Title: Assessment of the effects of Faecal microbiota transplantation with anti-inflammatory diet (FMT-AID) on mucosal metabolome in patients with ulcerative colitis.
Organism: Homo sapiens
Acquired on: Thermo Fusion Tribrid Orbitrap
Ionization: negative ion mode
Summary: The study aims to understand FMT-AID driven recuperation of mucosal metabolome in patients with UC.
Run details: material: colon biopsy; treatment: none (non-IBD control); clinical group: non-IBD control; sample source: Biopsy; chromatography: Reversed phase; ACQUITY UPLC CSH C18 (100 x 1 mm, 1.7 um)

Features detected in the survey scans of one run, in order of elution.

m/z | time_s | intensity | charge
165.8438 | 781 | 2.6e4 | -
259.8165 | 783 | 3.0e5 | -
201.8020 | 783 | 1.1e5 | -
203.8444 | 783 | 7.1e4 | -
253.8270 | 783 | 5.3e4 | -
258.8192 | 783 | 5.1e4 | -
211.8309 | 783 | 3.8e4 | -
171.8317 | 783 | 3.7e4 | -
206.8402 | 783 | 2.7e4 | -
181.8389 | 783 | 2.2e4 | -
256.8222 | 784 | 5.3e4 | -
196.8113 | 784 | 2.0e4 | -
223.8488 | 786 | 6.0e4 | -
261.8135 | 786 | 3.5e4 | -
221.8517 | 788 | 6.7e4 | -
136.8629 | 790 | 8.0e4 | -
225.8459 | 790 | 1.8e4 | -
260.8163 | 793 | 1.7e4 | -
189.8581 | 805 | 2.9e5 | -
126.8810 | 805 | 2.3e5 | -
136.8631 | 805 | 1.6e5 | -
128.8780 | 805 | 1.5e5 | -
159.8787 | 805 | 1.4e5 | -
197.8899 | 805 | 9.1e4 | -
141.8681 | 805 | 8.3e4 | -
146.0458 | 805 | 8.3e4 | -
267.0735 | 805 | 7.8e4 | -
161.8757 | 805 | 7.4e4 | -
214.0487 | 805 | 5.8e4 | -
138.9068 | 805 | 4.4e4 | -
435.2508 | 805 | 1.7e4 | -
226.0651 | 805 | 1.4e4 | -
344.9795 | 805 | 1.4e4 | -
311.2231 | 805 | 1.4e4 | -
205.9358 | 812 | 3.8e4 | -
171.8319 | 812 | 3.0e4 | -
102.9333 | 812 | 1.5e4 | -
233.8777 | 812 | 1.4e4 | -
